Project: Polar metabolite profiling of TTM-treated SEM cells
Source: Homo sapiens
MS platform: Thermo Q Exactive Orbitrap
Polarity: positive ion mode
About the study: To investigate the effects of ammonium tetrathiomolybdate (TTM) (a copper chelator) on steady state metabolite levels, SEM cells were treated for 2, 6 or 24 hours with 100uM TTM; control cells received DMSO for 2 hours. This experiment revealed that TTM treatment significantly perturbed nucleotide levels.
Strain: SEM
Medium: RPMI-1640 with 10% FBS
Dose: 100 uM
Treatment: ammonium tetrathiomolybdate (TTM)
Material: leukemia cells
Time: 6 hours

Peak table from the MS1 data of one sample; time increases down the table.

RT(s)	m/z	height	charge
298	869.947	4.7e5	-
298	364.991	4.5e5	-
298	242.067	3.6e5	-
298	213.124	3.2e5	-
298	212.103	3.1e5	-
298	358.143	2.0e5	-
298	253.082	1.9e5	-
298	323.088	1.9e5	-
298	303.072	1.7e5	-
298	271.039	1.6e5	-
298	181.061	1.3e5	-
298	224.092	1.2e5	-
299	196.061	6.3e5	-
299	108.069	6.0e5	-
299	256.083	6.0e5	-
299	337.032	5.6e5	-
299	186.089	4.2e5	-
299	336.024	3.8e5	-
299	267.098	2.8e5	-
299	233.086	2.8e5	-
299	301.121	2.5e5	-
299	288.083	2.5e5	-
299	330.083	2.0e5	-
299	251.070	1.9e5	-
299	194.082	1.8e5	-
299	265.083	1.4e5	-
299	333.130	1.2e5	-
299	90.092	1.2e5	-
301	234.145	5.5e5	-
301	245.066	5.4e5	-
301	114.055	5.4e5	-
301	352.061	2.1e5	-
301	168.012	2.1e5	-
301	287.077	2.0e5	-
301	319.021	1.8e5	-
301	132.066	1.7e5	-
301	309.109	1.7e5	-
301	255.135	1.5e5	-
301	278.248	1.3e5	-
301	194.045	1.2e5	-
301	118.123	1.2e5	-
302	103.039	5.2e5	-
302	329.116	4.3e5	-
302	327.120	3.0e5	-
303	357.111	2.3e5	-
303	101.071	2.3e5	-
303	367.060	2.1e5	-
303	140.082	2.0e5	-
303	237.124	1.8e5	-
303	126.079	1.6e5	-
303	192.066	1.5e5	-
303	199.089	1.5e5	-
303	746.609	1.5e5	-
303	154.087	1.4e5	-
304	226.072	3.8e5	-
304	154.098	3.4e5	-
304	138.075	2.9e5	-
304	325.104	2.8e5	-
304	238.072	2.8e5	-
304	330.119	2.8e5	-
304	362.109	2.1e5	-
304	148.061	2.0e5	-
304	173.078	2.0e5	-
304	326.088	2.0e5	-
304	158.045	1.9e5	-
304	358.114	1.8e5	-
304	380.338	1.7e5	-
304	234.134	1.5e5	-
305	170.045	6.3e5	-
305	272.077	5.1e5	-
305	109.076	4.7e5	-
305	344.098	3.8e5	-
305	268.082	3.5e5	-
305	341.116	3.3e5	-
305	399.252	3.2e5	-
305	287.088	2.6e5	-
305	87.044	2.6e5	-
305	207.018	2.4e5	-
305	185.057	2.0e5	-
305	424.365	2.0e5	-
305	185.045	1.9e5	-
305	722.512	1.8e5	-
305	190.050	1.7e5	-
305	229.200	1.5e5	-
305	774.639	1.5e5	-
305	366.076	1.4e5	-
305	251.047	1.2e5	-
306	160.061	8.6e5	-
306	232.155	8.5e5	-
306	252.087	4.0e5	-
306	346.114	2.0e5	-
306	227.067	1.7e5	-
308	130.070	5.5e5	-
308	136.022	1.4e5	-
308	182.093	1.3e5	-
309	197.045	2.6e5	-
309	82.053	2.1e5	-
309	383.219	2.0e5	-
309	178.072	1.7e5	-
309	178.123	1.6e5	-
309	296.077	1.6e5	-
309	356.099	1.5e5	-
309	119.061	1.5e5	-
309	311.088	1.3e5	-
309	244.130	1.3e5	-
309	207.125	1.3e5	-
310	815.939	1.0e6	-
310	99.056	1.0e6	-
310	190.072	5.9e5	-
310	315.083	4.9e5	-
310	124.040	3.6e5	-
310	221.056	3.3e5	-
310	152.071	3.2e5	-
310	410.942	2.7e5	-
310	382.071	2.7e5	-
310	306.167	2.2e5	-
310	193.134	2.1e5	-
310	400.245	2.0e5	-
310	217.098	2.0e5	-
310	320.098	1.8e5	-
310	408.370	1.6e5	-
310	374.109	1.5e5	-
310	112.087	1.4e5	-
310	288.120	1.3e5	-
311	560.048	9.6e5	1
311	477.952	6.6e5	-
311	567.065	4.7e5	-
311	173.086	4.3e5	-
311	346.151	3.7e5	-
311	147.077	2.6e5	-
311	528.076	2.4e5	-
311	140.035	2.2e5	-
311	342.119	1.9e5	-
311	208.061	1.7e5	-
311	248.077	1.6e5	-
311	403.307	1.6e5	-
311	663.455	1.4e5	-
312	255.098	4.3e5	-
312	289.138	3.0e5	-
312	226.119	2.1e5	-
312	263.051	1.8e5	-
312	762.595	1.6e5	-
312	91.107	1.6e5	-
312	394.354	1.6e5	-
312	112.053	1.4e5	-
312	345.130	1.3e5	-
313	140.107	2.5e5	-
313	217.091	2.2e5	-
313	256.130	2.0e5	-
313	223.072	1.6e5	-
314	144.066	7.8e5	-
314	205.105	2.8e5	-
314	284.125	2.5e5	-
314	185.074	1.9e5	-
314	132.098	1.8e5	-
314	191.082	1.8e5	-
314	277.201	1.7e5	-
314	181.061	1.5e5	-
316	466.909	6.4e5	-
316	169.061	6.1e5	-
316	260.125	2.4e5	-
316	532.017	2.2e5	-
316	244.191	2.1e5	-
316	482.407	2.0e5	-
316	240.098	1.7e5	-
316	156.139	1.7e5	-
316	224.092	1.7e5	-
316	240.143	1.5e5	-
316	123.081	1.5e5	-
316	169.069	1.4e5	-
316	123.092	1.4e5	-
317	244.082	7.9e5	-
317	172.080	6.9e5	-
317	236.113	3.7e5	-
317	85.029	3.2e5	-
317	76.076	2.7e5	-
317	159.070	2.4e5	-
317	160.074	2.2e5	-
317	246.171	2.1e5	-
317	251.070	1.6e5	-
317	190.098	1.4e5	-
317	100.076	1.3e5	-
318	202.181	6.4e5	-
318	309.228	4.4e5	-
318	335.107	2.4e5	-
318	229.119	2.3e5	-
318	355.114	2.1e5	-
318	133.072	2.1e5	-
318	188.075	1.8e5	-
318	258.109	1.8e5	-
318	156.150	1.7e5	-
318	193.003	1.4e5	-
318	300.202	1.4e5	-
318	166.098	1.4e5	-
318	323.088	1.2e5	-
319	289.092	3.3e5	-
319	474.011	2.1e5	-
319	205.091	1.9e5	-
319	128.071	1.6e5	-
319	244.130	1.2e5	-
319	331.003	1.1e5	-
320	203.056	5.5e5	-
320	276.196	4.1e5	-
320	318.119	3.7e5	-
320	185.085	3.1e5	-
320	473.266	2.0e5	-
320	177.067	1.9e5	-
320	247.101	1.7e5	-
320	272.114	1.5e5	-
320	289.104	1.5e5	-
320	412.089	1.5e5	-
320	110.060	1.3e5	-
321	122.072	2.4e5	-
321	569.962	2.2e5	-
321	126.075	1.6e5	-
321	536.167	1.5e5	-
322	220.082	6.2e5	-
322	242.114	3.3e5	-
322	301.104	3.3e5	-
322	286.140	3.1e5	-
322	300.109	3.0e5	-
322	205.119	2.4e5	-
322	144.077	2.4e5	-
322	328.104	2.3e5	-
322	142.087	2.1e5	-
322	215.067	2.1e5	-
322	194.092	2.1e5	-
322	188.056	1.6e5	-
322	216.098	1.5e5	-
322	207.125	1.2e5	-
324	185.101	3.5e5	-
324	228.099	1.8e5	-
325	257.114	9.6e5	1
325	254.067	6.6e5	-
325	150.055	3.9e5	-
325	302.135	2.7e5	-
325	295.212	2.5e5	-
325	175.080	1.5e5	-
325	130.087	1.5e5	-
325	143.076	1.4e5	-
325	368.426	1.2e5	-
325	251.047	1.2e5	-
326	235.076	4.0e5	-
326	112.051	3.9e5	-
326	147.092	2.4e5	-
326	817.936	2.0e5	-
326	236.077	2.0e5	-
326	812.980	1.9e5	-
326	158.191	1.3e5	-
326	663.455	1.3e5	-
326	336.312	1.3e5	-
326	364.991	1.2e5	-
327	233.066	1.8e5	-
327	367.006	1.7e5	-
327	159.121	1.6e5	-
327	360.093	1.5e5	-
327	343.115	1.4e5	-
328	249.109	5.4e5	-
328	270.098	3.5e5	-
328	168.114	1.8e5	-
328	218.114	1.6e5	-
328	274.275	1.4e5	-
328	561.051	1.3e5	-
328	166.072	1.2e5	-
331	343.132	1.3e5	-
332	87.100	5.9e5	-
332	173.056	4.3e5	-
332	132.107	1.8e5	-
332	91.107	1.8e5	-
332	124.064	1.8e5	-
332	223.072	1.6e5	-
332	138.122	1.6e5	-
332	242.078	1.5e5	-
332	263.124	1.2e5	-
333	313.177	1.9e5	-
333	197.056	1.1e5	-
334	118.082	6.6e5	-
334	528.076	1.8e5	-
334	118.094	1.6e5	-
334	118.078	1.6e5	-
334	350.126	1.4e5	-
334	650.024	1.2e5	-
334	173.129	1.0e5	-
335	118.090	5.2e5	-
335	195.077	4.1e5	-
335	119.084	3.4e5	-
335	153.103	1.9e5	-
335	132.098	1.6e5	-
335	185.104	1.3e5	-
335	830.907	1.2e5	-
335	870.949	1.1e5	-
335	229.200	1.1e5	-
336	208.082	1.3e5	-
336	144.139	9.8e4	-
337	150.077	4.5e5	-
337	132.108	2.6e5	-
337	282.098	1.5e5	-
337	139.115	1.2e5	-
337	320.098	1.1e5	-
339	172.061	7.3e5	-
339	123.081	1.2e5	-
339	80.050	1.1e5	-
340	118.083	5.3e5	-
340	274.140	1.5e5	-
341	163.076	1.2e5	-
341	115.076	9.8e4	-
342	232.101	1.0e6	-
342	256.176	1.5e5	-
342	291.119	1.4e5	-
342	367.006	1.3e5	-
343	218.103	3.6e5	-
343	181.098	1.2e5	-
343	155.046	1.2e5	-
343	570.459	1.1e5	-
344	131.082	4.8e5	-
344	253.119	1.6e5	-
344	140.082	1.4e5	-
344	336.024	1.2e5	-
344	384.297	9.8e4	-
346	129.105	5.9e5	-
346	116.071	4.5e5	-
346	325.121	3.3e5	-
346	120.061	2.9e5	-
346	190.051	1.3e5	-
346	274.275	1.1e5	-
346	241.119	1.1e5	-
347	160.097	1.3e5	-
347	228.107	1.0e5	-
347	285.081	9.7e4	-
349	134.069	1.3e5	-
350	403.306	1.1e5	-
351	278.105	4.0e5	-
351	183.113	1.7e5	-
351	474.011	1.4e5	-
351	452.931	1.4e5	-
351	131.163	1.4e5	-
351	166.098	1.2e5	-
351	158.191	9.6e4	-
352	281.114	4.1e5	-
352	263.103	3.9e5	-
352	166.108	2.0e5	-
352	102.066	1.7e5	-
352	118.066	1.6e5	-
352	172.068	1.3e5	-
352	240.051	1.2e5	-
354	155.054	8.8e5	-
354	133.032	8.2e5	-
354	679.980	1.8e5	-
354	144.102	1.4e5	-
354	116.107	1.3e5	-
354	152.035	1.2e5	-
354	293.197	1.2e5	-
354	107.066	1.1e5	-
354	218.067	1.1e5	-
355	203.092	3.5e5	-
355	137.046	2.2e5	-
355	146.062	1.6e5	-
355	135.102	1.6e5	-
355	247.167	1.4e5	-
355	408.370	1.3e5	-
356	104.053	2.9e5	-
356	231.109	2.3e5	-
356	292.115	1.9e5	-
356	98.097	1.5e5	-
356	185.045	1.0e5	-
356	578.004	9.3e4	-
358	109.064	6.0e5	-
358	200.104	5.6e5	-
358	155.069	4.7e5	-
358	140.045	1.9e5	-
358	263.070	1.8e5	-
358	116.144	1.7e5	-
358	318.100	1.2e5	-
358	240.143	1.1e5	-
358	313.104	1.0e5	-
359	203.094	5.7e5	-
359	203.095	5.0e5	-
359	102.052	4.4e5	-
359	204.101	4.3e5	-
359	129.105	4.2e5	-
359	276.128	3.8e5	-
359	242.103	2.0e5	-
359	594.017	1.2e5	-
359	85.048	1.2e5	-
359	440.945	1.2e5	-
359	195.088	1.1e5	-
359	294.055	1.0e5	-
359	84.064	1.0e5	-
359	659.044	1.0e5	-
360	120.070	3.9e5	-
360	237.088	2.7e5	-
360	102.060	2.6e5	-
360	172.072	2.4e5	-
360	307.077	2.2e5	-
360	120.072	1.9e5	-
360	136.022	1.5e5	-
360	211.089	1.3e5	-
360	302.017	1.2e5	-
362	158.068	4.1e5	-
362	198.044	3.1e5	-
